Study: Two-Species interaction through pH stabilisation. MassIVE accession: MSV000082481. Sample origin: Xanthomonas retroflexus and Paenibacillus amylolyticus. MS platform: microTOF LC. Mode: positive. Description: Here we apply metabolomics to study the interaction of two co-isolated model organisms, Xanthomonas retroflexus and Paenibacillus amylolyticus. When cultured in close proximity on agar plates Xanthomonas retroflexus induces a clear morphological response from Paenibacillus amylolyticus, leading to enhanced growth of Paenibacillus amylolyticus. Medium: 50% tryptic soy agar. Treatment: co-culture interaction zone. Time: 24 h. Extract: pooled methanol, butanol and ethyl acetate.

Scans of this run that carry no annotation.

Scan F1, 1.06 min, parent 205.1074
118.074=100
143.080=76
115.063=47
146.067=44
117.066=41
144.086=31
142.072=30
130.073=25
132.088=24
170.066=19
159.099=13
119.077=11
91.061=11
116.065=9

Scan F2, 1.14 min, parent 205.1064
118.074=100
143.080=78
146.067=44
115.063=42
144.088=33
117.068=30
130.073=25
142.073=22
132.088=20
170.067=17
91.063=12
159.099=11
188.076=10
119.078=10

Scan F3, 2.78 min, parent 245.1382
154.081=100
120.089=51
153.074=16
172.119=13
103.063=10
98.067=9
217.140=8
155.083=7
137.078=7
121.094=5

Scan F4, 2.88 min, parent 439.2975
229.161=100
326.211=52
211.151=20
183.155=18
230.164=12
327.216=11
116.080=3
98.069=3
212.150=3
302.154=2
184.158=2

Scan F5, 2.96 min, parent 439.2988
229.161=100
326.212=64
183.156=17
211.150=15
230.163=14
327.215=12
98.068=4
126.064=3
195.119=3
184.161=2
328.216=2
212.156=2

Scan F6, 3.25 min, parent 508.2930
244.171=100
337.226=87
155.089=63
217.139=62
365.220=56
136.085=54
233.132=44
183.156=42
252.142=33
245.142=26
240.174=24
120.089=23
261.128=21
147.121=19

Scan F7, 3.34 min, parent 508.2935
337.226=100
244.171=86
217.139=67
365.221=43
183.155=41
136.084=41
155.090=36
252.139=31
261.128=23
226.158=23
233.133=20
240.174=20
338.230=17
120.090=16

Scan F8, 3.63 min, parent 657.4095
360.195=100
263.145=50
361.198=20
199.151=11
264.147=8
171.157=6
197.135=3
298.215=2
459.260=2
126.062=2
169.140=2
362.203=2

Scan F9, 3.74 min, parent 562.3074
263.144=100
217.142=28
226.163=25
326.176=23
389.222=21
120.090=17
373.226=17
536.290=15
129.111=14
264.149=11
245.133=11
261.131=11
197.135=10
181.103=10

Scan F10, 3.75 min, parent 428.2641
298.181=100
397.247=49
199.116=45
263.146=39
197.136=38
296.202=36
280.170=30
169.141=28
171.123=28
299.185=21
369.253=17
398.251=14
395.263=10
279.173=8

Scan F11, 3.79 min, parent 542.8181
263.145=100
360.195=38
230.121=28
197.134=27
296.199=25
298.180=18
264.150=14
169.142=12
361.204=11
331.166=9
280.168=7
397.246=7
119.091=7
212.109=6

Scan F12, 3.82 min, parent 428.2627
298.180=100
397.245=64
199.117=58
263.144=54
296.201=38
197.136=33
171.123=29
169.142=29
369.252=21
280.172=21
398.252=18
379.238=12
299.183=12
264.145=9

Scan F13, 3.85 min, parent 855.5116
360.194=100
397.246=40
496.314=27
263.144=25
298.180=21
361.198=20
296.198=9
468.316=9
398.247=8
369.251=8
197.137=7
497.318=7
199.117=7
341.186=6

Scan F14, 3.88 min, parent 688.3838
169.140=100
338.138=91
437.204=52
409.212=50
197.132=30
155.088=19
339.142=17
170.144=17
241.087=13
116.079=12
438.208=11
263.143=10
217.141=10
410.230=10

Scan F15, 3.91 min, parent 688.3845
169.139=100
338.138=94
437.203=73
409.210=57
197.134=36
155.089=19
438.209=16
241.087=15
339.144=13
116.080=11
410.229=11
336.208=10
310.214=10
573.318=9

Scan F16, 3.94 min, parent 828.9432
341.186=100
244.135=34
226.124=23
434.204=20
342.187=15
209.098=10
323.176=9
406.210=9
526.271=8
395.232=8
673.336=7
531.254=6
115.095=6
645.342=6

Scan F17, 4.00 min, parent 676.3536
263.143=100
226.159=26
264.146=16
217.139=15
376.170=12
389.219=10
326.175=10
245.133=8
209.096=8
201.110=7
229.106=6
431.220=6
373.223=5
169.141=5

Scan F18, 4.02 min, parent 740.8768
263.143=100
226.159=26
217.139=24
233.101=20
351.204=17
264.148=15
245.131=14
185.099=11
261.095=8
389.221=8
326.179=7
714.387=7
379.203=7
167.087=7

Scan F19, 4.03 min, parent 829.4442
341.185=100
244.134=26
226.124=22
434.203=18
342.187=15
323.177=11
406.211=9
673.332=9
395.230=9
209.098=8
526.270=7
245.135=6
531.258=6
436.253=6

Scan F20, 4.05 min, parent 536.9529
263.143=100
226.160=47
129.111=31
217.136=20
240.137=20
120.088=20
169.140=19
371.188=19
245.134=17
389.197=16
264.147=16
355.198=14
136.083=13
241.127=13

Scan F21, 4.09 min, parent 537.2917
263.143=100
226.161=46
129.111=36
169.141=28
240.141=27
217.139=19
245.133=19
389.199=17
120.089=15
326.178=14
136.084=13
371.188=12
197.135=10
306.224=10

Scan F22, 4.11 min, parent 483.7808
263.142=100
169.140=62
296.200=61
197.135=55
395.266=34
360.192=30
310.143=26
381.215=24
409.208=23
292.131=17
393.252=17
264.144=16
140.079=14
297.205=13

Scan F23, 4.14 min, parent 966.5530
360.194=100
263.143=22
508.273=20
361.196=19
409.208=19
381.214=7
480.278=6
509.277=4
169.139=4
310.144=4
264.146=3
410.210=3
607.341=3
362.198=3

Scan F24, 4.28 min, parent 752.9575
360.195=100
263.144=59
361.198=19
264.148=8
308.202=6
638.353=5
751.438=4
211.150=4
537.306=3
409.240=3
195.118=3
197.135=3
362.204=2
126.064=2

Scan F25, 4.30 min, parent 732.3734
263.143=100
226.161=23
217.139=14
264.148=13
340.137=10
326.173=8
389.219=8
129.111=6
227.159=6
714.383=5
166.094=5
310.149=5
245.129=5
181.101=4

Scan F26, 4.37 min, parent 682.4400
185.171=100
231.177=99
404.731=96
510.808=74
211.152=70
213.167=62
461.274=58
183.157=50
462.280=47
511.310=47
405.235=39
448.282=38
376.220=32
461.776=30

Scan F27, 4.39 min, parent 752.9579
360.197=100
263.146=55
361.199=21
264.150=8
308.202=5
211.150=4
638.358=4
409.248=3
537.308=3
183.158=3
296.201=3
620.345=2
362.206=2
197.135=2

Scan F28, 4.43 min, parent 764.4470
360.195=100
263.145=61
361.198=27
264.149=10
183.156=7
308.204=6
638.355=6
211.150=6
169.139=5
126.063=5
707.400=4
195.120=4
197.132=4
409.247=4

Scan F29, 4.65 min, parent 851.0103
437.206=100
409.211=66
338.140=51
169.141=49
231.176=42
211.151=29
550.288=28
441.310=27
183.156=25
438.208=21
324.232=17
410.219=11
461.272=10
607.310=10

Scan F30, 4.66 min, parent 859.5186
437.205=100
338.138=48
409.210=47
231.176=43
169.141=37
441.309=30
550.289=28
211.151=22
438.207=19
324.231=18
183.155=18
607.310=10
630.844=10
551.290=9

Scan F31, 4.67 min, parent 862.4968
437.204=100
409.211=47
338.138=46
231.175=45
169.140=42
441.308=31
211.151=27
862.491=26
438.207=22
550.288=22
183.157=21
324.232=19
410.219=12
442.311=11

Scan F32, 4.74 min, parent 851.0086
437.203=100
409.210=62
338.140=52
231.175=47
169.140=38
211.149=31
441.308=29
183.157=25
438.207=20
324.235=16
550.286=15
197.134=15
339.142=12
232.178=12

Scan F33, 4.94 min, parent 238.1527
178.129=100
148.084=27
136.120=19
179.132=13
149.087=6
109.074=6
119.094=5
150.133=5
238.150=4
121.100=4

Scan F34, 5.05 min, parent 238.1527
178.129=100
148.084=25
136.121=17
238.151=12
109.076=8
119.093=8
179.130=6

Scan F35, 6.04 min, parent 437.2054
303.124=100
239.633=44
119.094=43

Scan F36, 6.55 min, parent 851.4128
437.194=100
438.196=21
435.178=12
299.264=8
436.186=5

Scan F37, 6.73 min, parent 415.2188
133.074=100
134.077=14
105.079=12
119.096=6
107.094=3
123.090=3

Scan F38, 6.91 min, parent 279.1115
167.092=100
178.084=75
195.085=74
177.076=43
179.089=31
165.077=27
194.080=26
152.070=24
223.080=23
166.083=20
205.077=16
224.129=16
196.090=11
176.067=11

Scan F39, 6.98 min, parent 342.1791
223.081=100
195.087=50
167.092=34
251.075=26
179.092=15
205.076=14
224.085=14
178.084=14
233.067=12
177.075=10
196.092=7
165.077=5
168.095=5
252.079=5

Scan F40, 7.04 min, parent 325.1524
167.092=100
195.086=85
223.081=76
205.073=68
178.083=57
177.077=42
179.092=39
194.078=20
165.076=19
233.069=18
224.086=13
206.077=12
152.069=11
196.090=10

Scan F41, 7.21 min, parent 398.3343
352.323=100
184.140=40
353.329=23
138.135=16
398.328=13
166.128=9
354.330=6
156.070=5
98.071=4
128.079=4
230.141=4
185.142=4
212.133=4
127.045=4

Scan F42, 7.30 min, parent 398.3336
352.324=100
184.141=35
353.328=23
398.329=14
138.135=13
212.130=6
156.074=5
230.144=5
354.332=5
284.263=5
166.130=5
128.080=4

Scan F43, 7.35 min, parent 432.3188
386.307=100
218.123=48
387.311=24
200.114=16
172.118=13
246.117=9
219.126=7
119.092=5
264.124=3
388.312=3

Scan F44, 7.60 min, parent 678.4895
291.236=100
247.211=80
292.239=17
177.118=17
248.215=15
133.094=11
537.482=10
317.248=9
165.094=9
147.090=9
273.219=8
209.126=6
121.071=6
289.256=6

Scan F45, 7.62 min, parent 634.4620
291.236=100
247.211=83
121.073=21
292.240=18
248.213=17
177.122=14
165.098=13
133.096=12
147.089=11
209.124=8
273.227=8
289.253=7
335.261=6
149.111=5

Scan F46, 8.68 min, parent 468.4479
368.353=100
311.297=70
369.355=29
468.441=21
312.300=18
328.323=12
102.099=5

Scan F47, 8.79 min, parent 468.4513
368.353=100
311.299=60
369.357=25
328.323=13
312.301=13
102.099=4
329.328=3
370.355=2

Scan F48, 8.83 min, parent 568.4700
368.353=100
311.298=34
369.357=25
312.300=6
394.369=6
123.125=5
102.099=3
370.361=3
328.325=2

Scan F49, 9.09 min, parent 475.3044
251.051=100
307.113=88
363.173=51
308.115=22
252.054=12
364.175=10
253.051=3
365.172=3
309.116=2

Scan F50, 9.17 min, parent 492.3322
363.174=100
307.112=62
251.051=48
364.179=23
419.233=15
308.115=12
252.054=8
420.240=4
365.179=3

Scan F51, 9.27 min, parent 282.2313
134.104=100
211.141=27
210.134=25
135.108=14
106.072=5
212.143=5
169.095=4
224.150=3

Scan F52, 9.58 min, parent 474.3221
362.191=100
306.130=70
250.067=54
363.189=31
307.124=19
251.057=15
418.250=8
419.246=7
174.036=5

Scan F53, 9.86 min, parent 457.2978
401.226=100
345.164=45
289.104=27
402.229=20
346.171=17
347.166=3

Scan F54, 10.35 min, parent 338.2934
134.105=100
267.204=28

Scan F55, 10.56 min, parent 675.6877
338.345=100
321.318=34
339.348=28
303.308=25
322.323=8
121.111=7
135.125=6
97.108=6
114.101=5
537.487=5
149.141=5
304.314=5
254.253=5
125.107=4

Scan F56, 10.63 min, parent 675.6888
338.344=100
321.318=33
339.347=25
303.309=23
537.490=13
535.472=12
322.322=9
220.137=6
304.309=6
240.238=5
268.268=5
219.212=5
212.205=5
282.283=5

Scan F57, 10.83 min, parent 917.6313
259.173=100
415.175=31
471.236=23
527.298=22
260.177=17
528.302=6
472.241=5
563.225=5
416.178=5
203.112=5
581.235=4
619.289=4
163.119=3
675.351=2

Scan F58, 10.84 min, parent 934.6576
259.173=100
415.172=25
471.239=21
527.297=18
260.175=16
581.232=9
528.299=6
472.241=5
563.227=5
416.178=5
219.179=4
639.418=4
619.297=4
583.361=3

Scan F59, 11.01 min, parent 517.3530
363.174=100
307.112=82
251.053=39
364.176=23
308.118=12
419.235=10
365.175=4
252.054=4
515.424=4

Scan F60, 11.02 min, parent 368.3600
200.170=100
182.160=44
126.101=20
368.361=18
144.110=14
201.174=11
284.293=7
183.164=6
158.125=5
108.089=5
326.306=4

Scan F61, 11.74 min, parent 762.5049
355.073=100
299.067=79
223.069=56
225.052=34
281.056=33
357.072=31
300.066=29
285.015=28
359.033=28
356.073=26
301.065=22
304.231=17
341.023=13
371.103=13

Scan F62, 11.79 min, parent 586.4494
474.313=100
418.251=33
475.316=31
530.375=24
362.190=11
531.377=10
419.256=7
476.319=6
306.130=5
363.194=3

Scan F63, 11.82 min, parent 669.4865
474.313=100
530.374=88
586.433=35
475.314=34
531.374=27
418.251=24
587.440=14
362.188=8
419.265=5
532.379=5

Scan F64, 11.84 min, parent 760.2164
355.071=100
299.065=80
223.068=42
356.071=37
281.054=32
359.030=32
225.051=31
285.014=28
300.065=24
357.071=21
429.085=17
301.064=16
267.003=15
371.103=13

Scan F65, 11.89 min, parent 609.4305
369.205=100
